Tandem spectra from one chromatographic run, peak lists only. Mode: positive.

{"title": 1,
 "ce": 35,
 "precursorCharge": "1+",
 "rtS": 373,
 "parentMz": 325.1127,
 "masses": [306.8999, 288.9501, 288.3474, 270.9899, 259.0082, 252.9948, 247.1097, 222.9942, 217.0132, 199.0082, 192.9289, 162.9628, 144.9972, 127.0954],
 "heights": [74, 1000, 256, 321, 130, 94, 39, 36, 36, 22, 22, 154, 111, 80]}

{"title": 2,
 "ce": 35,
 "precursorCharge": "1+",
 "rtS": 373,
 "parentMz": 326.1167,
 "masses": [308.0388, 290.0428, 289.3481, 282.0394, 272.1497, 268.2909, 259.7661, 254.1560, 248.1162, 243.8794, 230.0435, 218.1050, 164.0661, 163.0343, 146.0356, 145.0603, 128.1084],
 "heights": [94, 1000, 452, 366, 385, 24, 174, 121, 43, 20, 50, 31, 79, 128, 85, 69, 25]}

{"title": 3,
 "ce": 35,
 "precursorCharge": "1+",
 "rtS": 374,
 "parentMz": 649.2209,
 "masses": [515.2215, 487.0571, 486.4337, 402.2385, 324.9801, 306.8721, 288.7014, 271.0168, 258.8925, 247.1665, 241.1945, 223.1584],
 "heights": [36, 47, 62, 28, 1000, 38, 226, 148, 38, 51, 50, 36]}

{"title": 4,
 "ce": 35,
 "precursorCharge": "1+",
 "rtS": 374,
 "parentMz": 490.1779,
 "masses": [472.0567, 310.0393, 148.0288],
 "heights": [27, 32, 1000]}

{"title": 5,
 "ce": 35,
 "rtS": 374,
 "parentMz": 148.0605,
 "masses": [130.0575, 102.0378],
 "heights": [1000, 193]}

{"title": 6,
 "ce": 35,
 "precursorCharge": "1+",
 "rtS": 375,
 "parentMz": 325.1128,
 "masses": [306.9767, 288.9326, 288.2743, 271.0462, 258.9729, 258.2497, 253.0335, 247.1474, 223.0150, 216.8704, 199.0976, 163.0340, 144.9319, 127.1126],
 "heights": [64, 1000, 149, 279, 134, 24, 104, 32, 30, 23, 22, 130, 87, 72]}

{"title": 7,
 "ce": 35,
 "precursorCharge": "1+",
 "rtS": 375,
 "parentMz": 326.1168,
 "masses": [308.0140, 289.7640, 282.0023, 272.0294, 270.2122, 269.2147, 259.7872, 258.9553, 254.1116, 247.8662, 229.9569, 218.0366, 217.1174, 164.0056, 163.1799, 145.9706, 144.8969, 128.1494],
 "heights": [55, 1000, 202, 329, 36, 39, 138, 37, 74, 20, 38, 31, 22, 70, 25, 23, 30, 56]}

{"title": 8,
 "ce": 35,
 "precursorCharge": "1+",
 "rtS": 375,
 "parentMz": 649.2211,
 "masses": [486.8694, 486.2679, 325.0870, 324.3766, 307.2298, 288.7379, 270.9515, 270.2451, 253.1920, 223.0344, 211.2375, 193.1792],
 "heights": [112, 41, 1000, 120, 52, 135, 46, 44, 22, 29, 23, 21]}

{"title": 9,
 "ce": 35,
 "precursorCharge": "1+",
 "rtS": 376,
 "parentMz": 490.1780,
 "masses": [471.7114, 309.8762, 148.0810],
 "heights": [25, 27, 1000]}

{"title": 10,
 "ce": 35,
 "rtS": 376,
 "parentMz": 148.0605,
 "masses": [130.0152, 102.0628],
 "heights": [1000, 213]}

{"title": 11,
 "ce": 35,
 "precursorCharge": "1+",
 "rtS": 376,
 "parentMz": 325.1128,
 "masses": [307.0568, 288.8150, 271.0152, 258.9789, 258.0777, 253.1414, 247.0740, 223.1460, 216.8780, 199.0372, 162.9245, 145.0477, 127.1212],
 "heights": [56, 1000, 261, 125, 25, 77, 33, 24, 26, 22, 124, 83, 70]}

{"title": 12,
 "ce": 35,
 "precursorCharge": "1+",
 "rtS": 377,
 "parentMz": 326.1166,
 "masses": [308.1320, 289.9824, 289.1562, 283.3387, 282.0952, 279.9952, 272.0525, 270.0757, 259.7691, 254.1332, 253.2700, 248.0505, 244.1091, 242.0479, 223.9144, 163.9555, 162.9108, 146.0288, 145.0439, 128.1328],
 "heights": [48, 1000, 109, 21, 142, 24, 295, 21, 79, 104, 32, 37, 23, 24, 31, 88, 95, 28, 47, 27]}

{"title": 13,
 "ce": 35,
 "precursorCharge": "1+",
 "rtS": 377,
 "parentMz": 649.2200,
 "masses": [621.3946, 504.9477, 486.7938, 485.0607, 420.2418, 324.9697, 307.0671, 289.1069, 288.2232, 271.2119, 258.9870, 241.1434, 229.0121, 223.0082],
 "heights": [44, 25, 504, 50, 69, 1000, 76, 260, 30, 83, 50, 60, 57, 111]}

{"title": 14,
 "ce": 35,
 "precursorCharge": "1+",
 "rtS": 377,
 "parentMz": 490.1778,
 "masses": [471.8818, 309.9652, 148.0314],
 "heights": [22, 24, 1000]}

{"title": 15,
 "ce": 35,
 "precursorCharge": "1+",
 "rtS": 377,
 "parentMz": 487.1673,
 "masses": [450.9988, 420.6855, 375.3950, 367.1095, 324.8809, 288.9157, 271.0039, 253.0300, 246.9399, 163.0364, 144.8826],
 "heights": [34, 22, 33, 25, 1000, 307, 114, 67, 41, 90, 39]}

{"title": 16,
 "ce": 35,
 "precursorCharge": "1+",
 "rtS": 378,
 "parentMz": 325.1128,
 "masses": [307.0157, 288.8258, 270.9666, 259.1119, 253.1010, 246.9731, 229.1413, 223.0621, 217.1013, 199.1464, 162.9648, 144.9918, 127.0481],
 "heights": [51, 1000, 271, 69, 91, 42, 22, 34, 20, 20, 136, 91, 66]}

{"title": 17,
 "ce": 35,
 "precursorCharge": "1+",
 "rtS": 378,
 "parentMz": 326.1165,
 "masses": [308.1526, 289.9749, 289.3349, 288.3586, 282.1617, 272.0407, 269.1502, 260.1314, 254.0189, 230.0453, 193.8431, 163.9508, 162.8440, 145.8977, 145.0965, 128.0823, 127.0641, 96.8825],
 "heights": [169, 1000, 244, 30, 166, 366, 55, 123, 90, 58, 40, 112, 80, 44, 59, 93, 36, 22]}

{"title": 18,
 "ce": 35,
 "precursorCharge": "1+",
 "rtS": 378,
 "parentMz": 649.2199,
 "masses": [632.3837, 629.3224, 595.1805, 594.0464, 592.3359, 511.4215, 487.0837, 486.2607, 324.9135, 288.8377, 271.1950, 258.8444, 241.1430, 238.0308, 223.0913, 190.8987],
 "heights": [27, 27, 25, 44, 22, 46, 149, 52, 1000, 347, 96, 126, 25, 31, 63, 47]}

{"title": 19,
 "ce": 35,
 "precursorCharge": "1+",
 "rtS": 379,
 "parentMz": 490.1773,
 "masses": [471.7662, 148.1077],
 "heights": [32, 1000]}

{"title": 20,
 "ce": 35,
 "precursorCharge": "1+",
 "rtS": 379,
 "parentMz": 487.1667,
 "masses": [451.0895, 429.0533, 408.9499, 373.3353, 357.2573, 325.0074, 307.0931, 289.2946, 271.0570, 259.0115, 253.0161, 223.0979],
 "heights": [29, 21, 43, 38, 69, 1000, 23, 59, 43, 67, 53, 71]}

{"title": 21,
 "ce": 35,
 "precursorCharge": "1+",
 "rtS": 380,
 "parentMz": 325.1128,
 "masses": [307.2227, 288.9748, 288.2505, 271.0042, 268.2025, 258.8871, 258.1734, 253.0075, 247.0583, 229.1398, 223.0171, 217.0357, 162.9215, 145.0343, 127.0499],
 "heights": [70, 1000, 234, 316, 21, 167, 29, 129, 39, 21, 33, 31, 172, 104, 79]}

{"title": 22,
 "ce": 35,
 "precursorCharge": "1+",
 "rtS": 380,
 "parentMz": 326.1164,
 "masses": [307.8203, 289.9009, 289.1504, 282.0084, 271.9721, 270.2386, 269.2882, 259.8492, 258.7450, 254.2012, 163.9859, 162.9880, 146.1185, 144.9692, 128.0753, 127.0817],
 "heights": [52, 1000, 113, 168, 370, 77, 78, 72, 34, 125, 83, 94, 44, 42, 53, 28]}

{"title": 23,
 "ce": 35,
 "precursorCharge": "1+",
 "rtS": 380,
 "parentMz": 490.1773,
 "masses": [471.8566, 148.0478],
 "heights": [27, 1000]}

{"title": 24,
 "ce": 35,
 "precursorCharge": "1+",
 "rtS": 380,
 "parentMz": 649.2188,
 "masses": [630.7914, 613.1537, 593.4774, 536.3157, 485.2210, 468.9008, 437.3914, 432.7519, 365.2394, 325.0691, 305.9829, 289.1854, 270.8910, 259.0273, 258.2929, 192.9735],
 "heights": [107, 21, 25, 22, 43, 75, 79, 133, 66, 1000, 52, 65, 191, 21, 33, 34]}

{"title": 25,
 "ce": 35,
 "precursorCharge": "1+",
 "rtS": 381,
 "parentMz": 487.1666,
 "masses": [469.3257, 451.0636, 426.9525, 396.7888, 338.8156, 325.0088, 318.7583, 289.1581, 271.0342, 263.1794, 259.0422, 253.1536, 241.2684, 229.1645, 163.0113, 145.0701],
 "heights": [121, 40, 26, 31, 25, 1000, 25, 267, 134, 22, 46, 48, 20, 20, 82, 39]}

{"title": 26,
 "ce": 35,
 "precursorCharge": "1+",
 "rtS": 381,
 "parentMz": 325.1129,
 "masses": [307.0889, 289.0126, 271.0480, 268.2284, 258.8746, 258.0434, 253.0039, 247.0824, 229.1162, 223.0198, 216.9590, 199.0264, 162.9784, 145.0438, 127.1292],
 "heights": [87, 1000, 367, 36, 176, 29, 119, 37, 29, 42, 31, 27, 177, 116, 87]}

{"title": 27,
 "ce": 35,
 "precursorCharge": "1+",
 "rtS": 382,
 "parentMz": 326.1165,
 "masses": [308.0359, 289.8002, 288.0552, 282.0763, 272.0528, 270.3390, 269.2491, 259.8553, 258.7804, 253.9171, 248.1461, 223.9709, 218.0962, 163.9756, 162.9888, 145.9663, 144.8717, 128.1699, 127.0876],
 "heights": [75, 1000, 21, 109, 208, 45, 58, 133, 42, 116, 27, 22, 25, 53, 85, 31, 50, 37, 47]}

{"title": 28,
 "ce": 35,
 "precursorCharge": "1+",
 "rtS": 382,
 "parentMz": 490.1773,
 "masses": [471.8628, 148.0495],
 "heights": [21, 1000]}

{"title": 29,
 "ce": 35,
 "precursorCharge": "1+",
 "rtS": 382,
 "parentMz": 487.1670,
 "masses": [469.0153, 441.1994, 431.1036, 420.4714, 397.1393, 375.0531, 325.0684, 318.8885, 288.7243, 271.0160, 259.0199, 252.9909, 247.2051, 228.9675, 223.0991, 199.0107, 162.9626],
 "heights": [132, 21, 39, 38, 24, 29, 1000, 35, 160, 119, 45, 58, 41, 27, 70, 34, 45]}

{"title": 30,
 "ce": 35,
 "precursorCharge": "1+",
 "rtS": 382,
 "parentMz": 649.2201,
 "masses": [630.9765, 586.2518, 547.1627, 529.1280, 485.2643, 474.2852, 468.7062, 450.7374, 397.1667, 325.0070, 306.9180, 271.3181, 258.8934],
 "heights": [56, 75, 63, 57, 313, 38, 61, 152, 45, 1000, 597, 35, 173]}

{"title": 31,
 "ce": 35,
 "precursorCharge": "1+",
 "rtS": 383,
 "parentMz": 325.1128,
 "masses": [307.0589, 288.8893, 288.2821, 271.0131, 268.1424, 259.1782, 252.9648, 247.1306, 223.0554, 216.9797, 162.9466, 145.0480, 127.1423],
 "heights": [74, 1000, 179, 297, 35, 90, 101, 39, 39, 26, 162, 98, 92]}

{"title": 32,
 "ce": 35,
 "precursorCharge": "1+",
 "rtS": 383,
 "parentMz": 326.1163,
 "masses": [316.7176, 308.1457, 290.0174, 282.1578, 272.0665, 270.2650, 269.1722, 259.7952, 258.7460, 254.1298, 247.7324, 230.0875, 223.9941, 216.9339, 200.1195, 164.0463, 162.9012, 146.0901, 144.9951],
 "heights": [22, 97, 1000, 231, 265, 114, 98, 126, 68, 71, 49, 23, 27, 31, 34, 99, 88, 39, 35]}

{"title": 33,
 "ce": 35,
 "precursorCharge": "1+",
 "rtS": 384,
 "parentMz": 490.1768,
 "masses": [471.8737, 148.0494],
 "heights": [25, 1000]}

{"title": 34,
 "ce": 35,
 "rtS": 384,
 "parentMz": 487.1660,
 "masses": [468.9991, 459.0640, 432.9983, 431.2100, 396.8579, 379.1819, 364.3085, 357.2122, 336.7323, 324.9117, 271.0870, 263.2628, 253.1888, 240.9662, 223.1319, 163.0373],
 "heights": [48, 31, 21, 27, 57, 22, 22, 23, 34, 1000, 39, 21, 51, 24, 27, 24]}

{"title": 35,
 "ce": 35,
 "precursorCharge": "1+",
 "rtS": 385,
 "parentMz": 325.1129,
 "masses": [306.9553, 288.8273, 271.0630, 269.1932, 268.1256, 258.9045, 253.1778, 247.0308, 222.9862, 216.9638, 163.1150, 145.0658],
 "heights": [78, 1000, 269, 22, 70, 148, 67, 34, 26, 20, 116, 94]}

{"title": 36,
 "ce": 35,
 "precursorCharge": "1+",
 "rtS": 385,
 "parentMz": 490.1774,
 "masses": [471.7896, 148.0921],
 "heights": [23, 1000]}

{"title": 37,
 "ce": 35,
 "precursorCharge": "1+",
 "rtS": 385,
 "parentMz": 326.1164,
 "masses": [308.1072, 290.0543, 282.0223, 279.8597, 271.9848, 270.1691, 269.2569, 260.0866, 259.3227, 253.9772, 248.1233, 241.0431, 230.0492, 224.0757, 217.9351, 206.0071, 164.0774, 163.1005, 146.1571, 145.0255, 128.1561, 126.9440],
 "heights": [87, 1000, 323, 21, 311, 170, 152, 93, 142, 104, 40, 25, 36, 26, 24, 28, 95, 111, 62, 76, 40, 52]}

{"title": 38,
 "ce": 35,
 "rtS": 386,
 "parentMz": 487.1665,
 "masses": [469.0861, 450.3670, 442.0339, 431.3290, 396.9922, 384.2116, 364.7635, 357.0521, 324.9984, 306.8919, 289.0114, 277.0540, 271.0180, 249.0392, 244.1408, 181.1303, 163.1207, 145.1338],
 "heights": [205, 27, 38, 90, 63, 28, 85, 38, 1000, 71, 119, 21, 66, 28, 32, 20, 67, 38]}

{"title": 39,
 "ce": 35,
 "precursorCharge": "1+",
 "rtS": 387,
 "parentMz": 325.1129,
 "masses": [307.1425, 288.8653, 288.2036, 271.0729, 269.2794, 268.1623, 258.9366, 253.0013, 247.0294, 222.9142, 217.0067, 163.0152, 145.0503, 127.0943],
 "heights": [77, 1000, 160, 322, 49, 167, 167, 107, 32, 41, 37, 179, 115, 93]}

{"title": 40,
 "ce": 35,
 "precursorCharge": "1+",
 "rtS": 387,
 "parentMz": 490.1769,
 "masses": [310.0913, 148.1025],
 "heights": [28, 1000]}

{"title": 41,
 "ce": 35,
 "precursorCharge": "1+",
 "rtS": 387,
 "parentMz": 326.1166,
 "masses": [309.3278, 308.0969, 298.2514, 290.7980, 289.8782, 284.1531, 283.0751, 282.1392, 272.0108, 270.2870, 269.2478, 268.0370, 262.9516, 259.8638, 253.9663, 247.0565, 229.0087, 228.1116, 200.2080, 163.8255, 145.0771, 130.1475],
 "heights": [53, 113, 37, 56, 495, 79, 141, 838, 383, 1000, 636, 84, 30, 98, 109, 53, 33, 87, 39, 99, 80, 69]}

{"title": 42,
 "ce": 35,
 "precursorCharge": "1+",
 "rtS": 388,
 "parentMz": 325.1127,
 "masses": [307.0787, 288.9913, 288.2750, 270.9981, 269.2159, 268.1779, 258.7854, 253.0288, 247.1340, 228.9735, 223.0879, 199.2020, 163.0259, 145.0397, 127.0977],
 "heights": [85, 1000, 207, 310, 100, 361, 177, 121, 31, 20, 30, 29, 238, 120, 98]}

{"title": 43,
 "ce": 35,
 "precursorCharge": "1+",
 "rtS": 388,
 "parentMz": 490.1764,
 "masses": [327.8273, 324.8913, 309.9918, 148.0639],
 "heights": [36, 31, 33, 1000]}

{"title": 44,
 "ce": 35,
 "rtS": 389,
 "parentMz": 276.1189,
 "masses": [147.1627, 130.0632],
 "heights": [1000, 317]}

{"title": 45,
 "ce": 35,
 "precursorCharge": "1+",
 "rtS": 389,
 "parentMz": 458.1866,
 "masses": [441.2329, 324.6291, 296.0858],
 "heights": [417, 1000, 785]}

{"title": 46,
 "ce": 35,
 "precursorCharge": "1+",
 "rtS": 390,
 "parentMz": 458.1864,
 "masses": [440.0021, 335.2727, 295.7061, 277.9892, 134.1433],
 "heights": [247, 287, 1000, 193, 343]}

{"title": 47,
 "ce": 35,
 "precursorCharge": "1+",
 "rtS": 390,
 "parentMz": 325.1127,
 "masses": [307.0916, 289.0041, 288.2470, 271.0397, 269.2664, 268.1499, 258.8206, 253.1182, 247.0907, 229.1308, 223.1451, 216.8995, 162.9641, 144.9691, 127.0455],
 "heights": [64, 1000, 164, 322, 79, 341, 204, 121, 42, 23, 20, 23, 217, 169, 119]}

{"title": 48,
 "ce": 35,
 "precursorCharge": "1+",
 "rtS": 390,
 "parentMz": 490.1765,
 "masses": [327.7193, 324.8796, 310.1944, 148.1177],
 "heights": [42, 28, 37, 1000]}

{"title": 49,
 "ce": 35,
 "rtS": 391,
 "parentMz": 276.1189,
 "masses": [259.1047, 147.0664, 130.0919],
 "heights": [21, 1000, 313]}

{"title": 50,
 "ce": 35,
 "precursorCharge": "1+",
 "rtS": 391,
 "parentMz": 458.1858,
 "masses": [324.1485, 295.6759, 277.8125, 275.8825],
 "heights": [424, 827, 1000, 546]}

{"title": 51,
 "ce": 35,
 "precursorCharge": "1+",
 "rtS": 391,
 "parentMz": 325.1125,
 "masses": [306.9862, 288.9196, 288.2501, 270.9418, 269.1474, 268.1509, 258.9793, 258.1461, 253.0781, 247.0087, 240.9235, 222.9651, 216.9987, 199.0544, 163.0370, 144.9788, 127.0532, 97.0837],
 "heights": [101, 1000, 212, 303, 106, 370, 154, 56, 125, 48, 28, 48, 27, 22, 257, 167, 143, 28]}

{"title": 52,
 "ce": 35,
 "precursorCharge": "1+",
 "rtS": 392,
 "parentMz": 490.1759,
 "masses": [327.7812, 324.8600, 309.9591, 148.0711],
 "heights": [61, 30, 44, 1000]}

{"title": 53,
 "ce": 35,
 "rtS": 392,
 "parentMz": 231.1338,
 "masses": [116.1429],
 "heights": [1000]}

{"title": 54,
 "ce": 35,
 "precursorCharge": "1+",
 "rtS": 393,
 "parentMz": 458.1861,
 "masses": [440.6755, 295.7705, 277.8954],
 "heights": [1000, 151, 448]}

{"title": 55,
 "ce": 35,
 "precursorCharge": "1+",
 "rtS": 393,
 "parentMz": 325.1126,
 "masses": [306.9243, 288.8445, 271.0518, 269.2595, 268.1875, 258.8708, 258.2305, 253.1230, 247.0968, 223.0635, 217.0207, 163.0276, 144.9551, 127.1414],
 "heights": [79, 1000, 250, 88, 319, 123, 38, 79, 38, 22, 30, 188, 139, 101]}

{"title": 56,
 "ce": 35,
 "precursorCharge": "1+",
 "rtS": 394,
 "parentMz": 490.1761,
 "masses": [327.8180, 309.9803, 148.0487],
 "heights": [27, 57, 1000]}

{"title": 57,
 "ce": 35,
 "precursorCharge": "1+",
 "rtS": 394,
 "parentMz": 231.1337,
 "masses": [116.0995],
 "heights": [1000]}

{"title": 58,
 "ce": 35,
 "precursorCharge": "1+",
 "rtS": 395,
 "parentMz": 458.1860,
 "masses": [324.8543, 306.9284, 278.0076],
 "heights": [538, 1000, 260]}

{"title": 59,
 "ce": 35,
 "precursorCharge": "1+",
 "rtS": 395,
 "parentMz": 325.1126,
 "masses": [307.0616, 288.9372, 288.2073, 270.9870, 269.2094, 268.1797, 258.9095, 252.9825, 246.9833, 229.1538, 223.1599, 216.9164, 199.1076, 162.9399, 145.0426, 127.0429, 97.1029],
 "heights": [84, 1000, 184, 306, 130, 598, 120, 104, 62, 21, 23, 26, 26, 258, 181, 110, 23]}

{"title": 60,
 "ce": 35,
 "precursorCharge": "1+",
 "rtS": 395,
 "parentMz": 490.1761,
 "masses": [327.8696, 309.8924, 148.0650],
 "heights": [55, 57, 1000]}

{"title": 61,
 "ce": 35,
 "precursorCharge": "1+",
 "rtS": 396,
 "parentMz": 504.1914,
 "masses": [333.2086, 162.1501, 144.0480],
 "heights": [25, 1000, 66]}

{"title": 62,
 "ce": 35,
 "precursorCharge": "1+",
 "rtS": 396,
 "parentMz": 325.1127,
 "masses": [306.9664, 289.0071, 271.0672, 269.3038, 268.2149, 258.9175, 258.0600, 253.0551, 247.2047, 223.1457, 216.8719, 212.1872, 199.0887, 162.9275, 145.0268, 127.0771, 112.0506, 109.1028],
 "heights": [76, 996, 324, 196, 1000, 167, 32, 109, 36, 38, 29, 29, 22, 290, 162, 139, 42, 21]}

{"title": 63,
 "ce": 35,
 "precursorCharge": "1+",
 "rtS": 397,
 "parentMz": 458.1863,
 "masses": [398.0496, 310.2396, 309.0133, 296.0736, 278.1811],
 "heights": [346, 601, 609, 1000, 707]}

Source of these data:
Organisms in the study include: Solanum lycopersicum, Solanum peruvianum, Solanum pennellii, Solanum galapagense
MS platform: LTQ-FT (Thermo Fisher Scientific)
Sample: tissue: fruit; cultivar: LA1589; organism: Solanum pimpinellifolium
Project: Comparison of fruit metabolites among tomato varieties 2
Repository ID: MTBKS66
